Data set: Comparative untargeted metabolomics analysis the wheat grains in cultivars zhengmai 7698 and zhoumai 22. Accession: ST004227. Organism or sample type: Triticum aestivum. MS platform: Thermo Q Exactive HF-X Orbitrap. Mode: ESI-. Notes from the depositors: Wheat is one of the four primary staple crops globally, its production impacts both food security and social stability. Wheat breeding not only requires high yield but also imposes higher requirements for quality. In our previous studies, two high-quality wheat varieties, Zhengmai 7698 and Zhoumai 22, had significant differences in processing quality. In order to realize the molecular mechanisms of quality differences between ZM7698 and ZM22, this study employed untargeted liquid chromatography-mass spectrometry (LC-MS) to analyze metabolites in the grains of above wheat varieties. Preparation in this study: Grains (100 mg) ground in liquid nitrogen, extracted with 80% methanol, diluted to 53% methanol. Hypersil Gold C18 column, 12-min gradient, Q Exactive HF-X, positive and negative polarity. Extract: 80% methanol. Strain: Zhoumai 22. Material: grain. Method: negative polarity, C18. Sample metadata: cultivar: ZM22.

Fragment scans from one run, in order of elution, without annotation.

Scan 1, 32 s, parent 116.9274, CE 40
{"m_z": [116.9276,99.9255,98.6390,91.4321,89.2806,57.8804,56.4434,53.3569,52.5369],
 "ab": [100,17,8,8,8,8,8,8,7]}

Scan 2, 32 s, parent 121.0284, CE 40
{"m_z": [121.0286,102.9409,89.1756,85.6304,83.2359,66.7331,63.0956,56.8785],
 "ab": [100,6,7,7,6,6,7,6]}

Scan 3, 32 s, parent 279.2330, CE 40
{"m_z": [279.2330,250.9206,232.9397,232.8867,222.9274,216.1442,214.9288,194.9314,174.9554,166.9353,164.9265,148.9568,146.9604,136.9495,136.9331,120.9612,120.9526,118.9659,106.9278,104.9593],
 "ab": [100,26,4,4,15,35,12,6,31,5,32,81,34,3,12,59,9,6,7,6]}

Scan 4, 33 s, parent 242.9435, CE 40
{"m_z": [174.9554,146.9603,118.9651],
 "ab": [100,71,14]}

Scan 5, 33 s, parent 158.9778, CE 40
{"m_z": [158.9774,130.9826,114.9876,102.9876,86.9926,70.9977],
 "ab": [7,100,9,31,11,5]}

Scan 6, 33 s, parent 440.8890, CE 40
{"m_z": [389.3212,339.1472,304.9141,300.9708,214.2570,214.2145,214.1741,214.1381,206.2436,194.8839,174.9551,146.9602,51.9677],
 "ab": [6,6,84,7,7,28,18,6,6,6,100,68,6]}

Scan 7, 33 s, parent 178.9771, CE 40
{"m_z": [178.9772,150.9532,134.9870,122.9582,90.9970],
 "ab": [36,30,100,9,40]}

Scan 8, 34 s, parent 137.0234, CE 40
{"m_z": [106.1337,97.0184,95.0653],
 "ab": [100,91,83]}

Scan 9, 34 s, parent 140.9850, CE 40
{"m_z": [106.2164,74.8397,63.7957,52.7786],
 "ab": [94,100,98,92]}

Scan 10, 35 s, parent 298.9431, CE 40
{"m_z": [298.9433,253.0952,252.8977,215.0624,121.8459,98.9552,79.9570],
 "ab": [100,5,7,57,4,7,14]}

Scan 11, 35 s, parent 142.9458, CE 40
{"m_z": [121.4271,102.3600,90.6292,88.2673,76.3730,65.2281,65.1698],
 "ab": [100,88,85,87,90,84,81]}

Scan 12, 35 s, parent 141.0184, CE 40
{"m_z": [138.9997,138.0986,134.8363,125.8476,116.9582,116.9459,96.0749,92.9886,92.0350,88.9409,88.9221,85.1082,84.1207,83.1126,82.8939,80.1126,75.9520,70.8964,66.9812,62.8938,57.0421,51.9110],
 "ab": [91,88,78,81,77,76,94,87,92,79,95,100,98,86,86,74,81,93,77,77,75,91]}

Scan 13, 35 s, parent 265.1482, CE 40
{"m_z": [265.1481,219.8465,215.8529,215.8266,152.9066,152.8944,133.0105,112.9855,96.9589],
 "ab": [100,7,36,12,7,11,5,9,63]}

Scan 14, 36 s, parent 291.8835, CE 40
{"m_z": [217.0516,217.0252,144.8986,55.0244],
 "ab": [67,100,23,22]}

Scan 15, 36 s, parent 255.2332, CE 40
{"m_z": [255.2333,219.8470,208.9728,186.9319,179.9452,176.0392,78.9582],
 "ab": [100,24,26,37,9,11,14]}

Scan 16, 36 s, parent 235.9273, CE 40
{"m_z": [216.9923,215.4608,215.4348,161.2267,149.6231,147.9000,125.5443,116.2147,103.9203,74.4241,62.4012,50.1940],
 "ab": [16,100,25,10,12,11,11,11,12,10,20,9]}

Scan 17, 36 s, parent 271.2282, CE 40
{"m_z": [271.2279,252.8994,230.9462,111.9199,84.1131],
 "ab": [100,24,19,18,19]}

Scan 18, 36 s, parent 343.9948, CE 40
{"m_z": [343.9979,301.0019,300.9650,300.0079,151.0166,80.9084],
 "ab": [80,100,46,57,47,45]}

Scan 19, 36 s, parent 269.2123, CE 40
{"m_z": [237.2370,228.0081,215.9157,215.8895,172.8866],
 "ab": [14,16,43,100,17]}

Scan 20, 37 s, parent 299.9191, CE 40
{"m_z": [231.9344,216.0805,216.0365,187.9430,180.9918,75.1084],
 "ab": [75,57,75,100,46,43]}

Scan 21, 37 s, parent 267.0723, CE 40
{"m_z": [259.1328,220.8470,216.1949,216.1684,198.9382,98.9562,90.0188],
 "ab": [20,24,96,100,39,31,20]}

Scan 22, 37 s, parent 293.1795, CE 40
{"m_z": [293.1828,274.8855,216.1534,216.1282,173.8475,96.9589,89.0239,72.8934,56.8953],
 "ab": [95,49,100,20,13,86,19,12,12]}

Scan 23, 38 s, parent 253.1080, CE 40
{"m_z": [219.7638,194.8689,142.0895,80.9515,56.0261],
 "ab": [100,16,16,18,17]}

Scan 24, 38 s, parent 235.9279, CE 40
{"m_z": [215.0333,215.0066,170.8513,158.9938,142.8660,116.9281,87.9243,76.8952,59.9401],
 "ab": [79,100,14,18,17,25,14,18,14]}

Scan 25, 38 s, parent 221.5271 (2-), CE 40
{"m_z": [304.9848,300.9904,277.2870,271.4510,241.5639,218.7780,218.7519,213.3172,206.0220,202.9148,202.8898,193.9306,192.9285,191.0007,176.9346,174.9173,130.1339,103.9200,83.9616,68.9707,63.0505,57.9598],
 "ab": [14,27,12,13,13,52,24,14,77,23,17,16,100,47,13,60,11,16,12,13,13,11]}

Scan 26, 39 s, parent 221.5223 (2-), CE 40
{"m_z": [301.0020,247.7788,206.0213,202.9142,202.8899,193.9293,192.9286,191.0002,176.9343,174.9201,158.9243,156.1795,120.5942,111.1137,103.9200,92.9949,92.1785,82.3562,67.6821,62.6890,62.3608,54.9803,52.0487],
 "ab": [16,12,54,16,12,10,100,33,22,43,20,11,10,11,21,12,11,11,9,10,17,10,10]}

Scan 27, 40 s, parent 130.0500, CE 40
{"m_z": [109.2260,69.7492,63.5588,60.8745,50.8293],
 "ab": [79,100,84,76,84]}

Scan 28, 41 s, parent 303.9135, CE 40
{"m_z": [300.9985,241.9726,217.0512,217.0258],
 "ab": [27,15,100,29]}

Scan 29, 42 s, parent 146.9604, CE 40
{"m_z": [128.2995,126.4939,118.9654,80.8672,68.1750,62.3620,57.7037,52.0990],
 "ab": [73,80,90,70,70,100,77,82]}

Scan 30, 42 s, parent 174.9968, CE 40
{"m_z": [146.9602,118.9652],
 "ab": [100,32]}

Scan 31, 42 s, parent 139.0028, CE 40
{"m_z": [136.8131,95.9370,88.5252,74.9463,68.4668,67.6957,62.4143],
 "ab": [57,61,58,54,56,57,100]}

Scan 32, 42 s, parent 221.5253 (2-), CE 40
{"m_z": [300.9867,218.0066,206.0249,193.9295,192.9281,192.9101,191.0007,188.9090,176.9353,174.9177,152.9814,149.9316,118.7569,115.9208,103.9198,92.9950,71.0133,67.1603],
 "ab": [12,13,41,14,100,19,32,11,12,47,11,9,11,10,24,14,10,11]}

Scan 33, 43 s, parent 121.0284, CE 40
{"m_z": [121.0285,81.8890,74.1809,62.3469,61.7093,60.3356,51.8943],
 "ab": [100,5,6,5,5,4,4]}

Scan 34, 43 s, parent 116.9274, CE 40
{"m_z": [116.9274,99.9254,62.4045],
 "ab": [100,41,29]}

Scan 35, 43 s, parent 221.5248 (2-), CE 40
{"m_z": [345.1988,343.2211,300.9810,218.0206,206.0241,192.9288,191.0000,184.8785,174.9201,161.9306,158.9244,154.5262,152.9960,118.8988,113.3075,113.0017,92.9952,78.4370,67.8881,50.6070],
 "ab": [11,10,16,14,41,100,20,14,42,9,12,9,11,9,10,10,15,11,10,9]}

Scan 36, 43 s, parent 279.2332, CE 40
{"m_z": [279.2332,216.1325,214.9287,164.9274,102.0187],
 "ab": [100,100,13,17,10]}

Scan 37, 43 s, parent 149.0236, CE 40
{"m_z": [102.2935,56.8644],
 "ab": [100,100]}

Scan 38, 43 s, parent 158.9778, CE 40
{"m_z": [158.9771,130.9826,114.9876,102.9876,86.9926],
 "ab": [8,100,7,32,11]}

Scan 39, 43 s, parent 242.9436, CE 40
{"m_z": [174.9555,146.9603,118.9652],
 "ab": [100,67,12]}

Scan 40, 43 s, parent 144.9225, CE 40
{"m_z": [101.9630,98.2101,91.4791,86.2600,81.0500,73.2437],
 "ab": [100,88,80,80,86,89]}

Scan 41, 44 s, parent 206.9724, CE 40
{"m_z": [206.9723,177.0212,162.9822,161.0449,118.9920,75.0021,73.0290],
 "ab": [49,5,100,22,69,16,4]}

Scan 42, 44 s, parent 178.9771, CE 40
{"m_z": [178.9776,150.9531,134.9870,122.9581,90.9970],
 "ab": [36,13,100,4,41]}

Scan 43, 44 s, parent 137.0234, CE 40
{"m_z": [111.8083,101.2933,96.1953,84.6263,62.4143,62.4112,56.0926,50.4000],
 "ab": [70,58,64,59,100,63,59,66]}

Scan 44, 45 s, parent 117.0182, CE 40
{"m_z": [105.8527,99.9257],
 "ab": [64,100]}

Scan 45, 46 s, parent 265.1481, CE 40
{"m_z": [265.1479,219.8474,215.9181,215.8915,165.0940,152.8954,143.1761,112.9856,96.9591,67.0757],
 "ab": [100,9,28,40,7,17,7,15,78,7]}

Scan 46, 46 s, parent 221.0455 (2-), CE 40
{"m_z": [300.9902,285.8028,221.0483,206.0246,202.9152,202.8910,192.9281,190.9989,184.8766,176.9349,174.9175,158.9239,92.9951,55.5715,51.6397],
 "ab": [13,10,27,38,26,17,100,21,9,18,66,18,19,9,8]}

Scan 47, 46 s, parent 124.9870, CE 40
{"m_z": [97.9879,86.0213,78.4868,63.8345,62.3847],
 "ab": [74,70,63,64,100]}

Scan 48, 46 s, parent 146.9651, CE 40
{"m_z": [115.1618,109.3098,83.2998,62.3824],
 "ab": [68,74,85,100]}

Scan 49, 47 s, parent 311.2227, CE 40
{"m_z": [311.2266,300.9849,242.9465,219.7579,180.9012,174.9554,146.9601,136.9102,118.9661,92.9196],
 "ab": [15,6,7,25,6,100,45,10,10,9]}

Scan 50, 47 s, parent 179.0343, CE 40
{"m_z": [179.0367,150.9533,134.9870,122.9584,90.9970],
 "ab": [11,15,100,4,40]}

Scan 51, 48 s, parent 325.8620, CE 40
{"m_z": [300.9847,279.8591,216.0668,216.0417,66.9366],
 "ab": [32,28,34,100,12]}
